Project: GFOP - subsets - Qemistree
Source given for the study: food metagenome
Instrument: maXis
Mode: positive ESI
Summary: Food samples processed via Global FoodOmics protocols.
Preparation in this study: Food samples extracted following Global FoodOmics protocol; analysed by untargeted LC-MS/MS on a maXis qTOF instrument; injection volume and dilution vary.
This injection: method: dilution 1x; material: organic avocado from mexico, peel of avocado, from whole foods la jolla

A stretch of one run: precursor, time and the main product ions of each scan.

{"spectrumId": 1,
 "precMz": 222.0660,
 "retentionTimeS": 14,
 "mz_values": [97.030,101.009,113.009,119.016,123.005,127.025,131.019,143.019,144.020,155.019,156.022,157.034,161.029,173.029],
 "intensity_values": [13,19,34,12,15,14,24,48,13,100,12,12,23,52]}

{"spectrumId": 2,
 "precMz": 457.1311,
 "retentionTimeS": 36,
 "mz_values": [85.031,221.036,224.090,242.098,301.090,317.088,325.092,457.131],
 "intensity_values": [3,3,5,70,6,7,3,100]}

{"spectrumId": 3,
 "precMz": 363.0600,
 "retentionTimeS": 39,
 "mz_values": [110.977,119.051,126.970,137.060,138.062,147.040,158.996,177.007,200.051,201.006,219.018,237.030,261.028,361.111],
 "intensity_values": [7,6,6,87,9,5,100,47,13,45,44,31,9,6]}

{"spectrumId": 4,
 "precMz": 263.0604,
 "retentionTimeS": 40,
 "mz_values": [95.998,105.003,114.008,117.003,126.007,130.999,140.006,154.003,154.020,158.997,168.018,172.976,182.034,190.986],
 "intensity_values": [37,62,93,25,28,45,100,29,46,44,39,53,38,54]}

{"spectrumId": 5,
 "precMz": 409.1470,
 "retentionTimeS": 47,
 "mz_values": [114.056,135.045,142.050,147.045,166.072,167.075,169.048,170.047,174.074,177.019,182.083,195.029,206.103,244.085],
 "intensity_values": [14,5,12,8,100,8,15,9,9,15,5,10,5,9]}

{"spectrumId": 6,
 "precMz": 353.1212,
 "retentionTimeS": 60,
 "mz_values": [107.049,117.033,135.044,145.031,163.039,164.043,185.055,353.121],
 "intensity_values": [3,8,14,15,100,7,3,38]}

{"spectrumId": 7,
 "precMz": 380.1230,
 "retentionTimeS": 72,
 "mz_values": [122.036,137.060,138.063,158.996,175.083,177.007,181.085,200.049,209.057,219.011],
 "intensity_values": [3,100,10,8,3,3,4,4,8,3]}

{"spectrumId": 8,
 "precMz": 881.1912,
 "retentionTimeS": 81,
 "mz_values": [247.060,261.041,289.071,407.042,409.061,425.090,437.050,541.076,543.093,559.088,560.090,571.090,693.123,711.137],
 "intensity_values": [44,45,21,42,31,20,36,35,23,100,40,27,21,47]}

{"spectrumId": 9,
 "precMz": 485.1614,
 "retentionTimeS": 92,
 "mz_values": [273.055,317.085,353.126,355.118,485.163],
 "intensity_values": [6,21,5,4,100]}

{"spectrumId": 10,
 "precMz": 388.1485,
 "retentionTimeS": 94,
 "mz_values": [85.030,87.049,97.030,115.041,121.029,133.050,155.029,182.997,185.040,219.017,231.018,249.032,275.081,293.091],
 "intensity_values": [35,20,22,23,51,24,22,20,28,28,19,25,64,100]}

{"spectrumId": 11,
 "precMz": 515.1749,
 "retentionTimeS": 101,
 "mz_values": [513.159,515.173],
 "intensity_values": [18,100]}

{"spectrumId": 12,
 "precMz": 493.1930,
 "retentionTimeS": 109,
 "mz_values": [97.027,115.035,133.048,137.060,138.062,151.076,161.057,163.078,175.075,181.086,187.079,203.070,233.078,277.107],
 "intensity_values": [6,5,6,100,11,17,4,6,5,16,5,4,4,9]}

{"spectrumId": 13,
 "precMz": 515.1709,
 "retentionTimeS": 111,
 "mz_values": [163.039,219.021,339.076,383.135,471.121,513.158,515.174],
 "intensity_values": [7,5,9,6,10,65,100]}

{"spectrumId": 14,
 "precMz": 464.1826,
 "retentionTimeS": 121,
 "mz_values": [123.044,149.022,153.019,201.127,231.065,247.131,259.061,260.064,265.142,287.057,305.066,305.134,321.102,449.180],
 "intensity_values": [31,26,82,23,67,25,100,26,73,64,43,21,25,26]}

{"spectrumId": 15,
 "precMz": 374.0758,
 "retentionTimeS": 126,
 "mz_values": [117.034,124.992,135.044,145.028,163.039,164.042,165.053,185.014,213.008,218.998,231.018,237.008,255.019,273.029],
 "intensity_values": [11,7,19,15,100,11,8,5,8,8,7,9,8,10]}

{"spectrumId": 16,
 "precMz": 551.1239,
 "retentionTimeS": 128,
 "mz_values": [135.045,145.028,163.039,164.042,213.006,231.018,255.018,273.028,387.062,393.052,405.070,411.061,412.065,429.071],
 "intensity_values": [7,7,100,8,4,3,4,4,4,10,4,14,3,14]}

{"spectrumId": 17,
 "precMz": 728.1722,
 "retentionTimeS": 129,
 "mz_values": [163.039,164.042,215.052,355.102,356.105,359.074,374.077,377.085,378.089,379.089,411.058,429.071,551.122,585.113],
 "intensity_values": [43,4,2,6,1,2,5,100,12,1,2,2,1,4]}

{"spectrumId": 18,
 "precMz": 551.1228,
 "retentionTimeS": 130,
 "mz_values": [135.045,145.029,163.039,164.042,195.088,213.007,231.017,237.008,273.027,387.062,393.048,405.071,411.060,429.069],
 "intensity_values": [5,6,100,11,7,3,3,4,4,3,8,4,16,13]}

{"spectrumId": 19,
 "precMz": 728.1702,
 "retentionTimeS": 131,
 "mz_values": [163.039,164.043,215.054,355.103,359.074,374.076,377.085,378.088,411.061,429.071,551.125,567.101,585.112,586.114],
 "intensity_values": [39,4,2,5,2,6,100,12,2,2,1,1,4,1]}

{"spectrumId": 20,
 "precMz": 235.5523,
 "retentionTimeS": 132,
 "mz_values": [89.039,117.033,124.992,135.045,143.005,145.027,152.985,161.013,163.039,167.001,170.996,194.997,213.010,231.017],
 "intensity_values": [9,16,30,41,5,33,10,8,100,17,9,4,9,14]}

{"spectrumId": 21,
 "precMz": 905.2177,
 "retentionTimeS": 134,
 "mz_values": [163.039,164.042,374.077,375.079,411.060,429.069,551.123,551.626,552.128,567.105,585.113,586.116,747.146,748.145],
 "intensity_values": [100,11,79,8,6,5,52,35,13,6,24,6,28,8]}

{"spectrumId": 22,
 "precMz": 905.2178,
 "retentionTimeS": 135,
 "mz_values": [163.039,164.042,374.076,375.077,411.060,551.124,551.625,552.127,552.629,567.103,585.113,586.117,747.144,748.146],
 "intensity_values": [100,9,87,12,7,63,38,13,4,8,24,6,31,13]}

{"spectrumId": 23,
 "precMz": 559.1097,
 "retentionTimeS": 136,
 "mz_values": [135.044,145.026,146.033,163.039,164.042,248.950,330.990,377.090,378.987,409.021],
 "intensity_values": [4,7,4,100,11,4,7,6,6,22]}

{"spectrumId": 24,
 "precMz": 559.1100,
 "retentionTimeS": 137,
 "mz_values": [135.043,145.030,163.039,164.040,330.991,336.988,363.011,377.084,378.995,379.998,409.019,410.022],
 "intensity_values": [6,6,100,11,5,4,6,12,11,5,15,4]}

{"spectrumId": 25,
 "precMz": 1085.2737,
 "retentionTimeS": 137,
 "mz_values": [163.039,164.042,374.076,375.079,377.085,378.088,379.089,551.123,551.626,552.125,552.625,585.115,747.145,748.148],
 "intensity_values": [15,2,17,2,100,17,3,19,11,4,1,2,5,2]}

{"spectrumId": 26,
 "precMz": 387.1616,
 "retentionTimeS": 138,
 "mz_values": [135.042,163.039,177.053,225.108,387.161],
 "intensity_values": [2,8,2,5,100]}

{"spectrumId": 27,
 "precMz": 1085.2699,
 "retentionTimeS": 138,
 "mz_values": [163.039,374.076,375.079,377.084,378.087,379.087,551.122,551.625,552.122,585.114,747.146,748.149],
 "intensity_values": [10,13,2,100,19,3,14,8,3,2,4,2]}

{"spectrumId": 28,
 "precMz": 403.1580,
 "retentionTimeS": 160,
 "mz_values": [145.048,151.077,161.060,165.051,175.074,179.071,239.053,240.063,245.074,403.158],
 "intensity_values": [5,7,11,9,9,8,10,5,11,100]}

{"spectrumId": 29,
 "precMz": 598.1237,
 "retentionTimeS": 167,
 "mz_values": [123.043,127.039,135.043,139.037,163.039,247.059,257.043,271.062,311.052,409.088,431.071,449.085,465.053,483.063],
 "intensity_values": [27,50,31,34,42,56,74,29,40,38,36,100,52,42]}

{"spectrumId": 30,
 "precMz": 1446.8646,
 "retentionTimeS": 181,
 "mz_values": [127.039,247.060,271.060,289.071,291.086,301.070,409.093,427.102,577.134,578.139,579.149,580.153,867.212,868.215],
 "intensity_values": [10,12,8,46,34,10,20,34,26,8,100,33,17,8]}
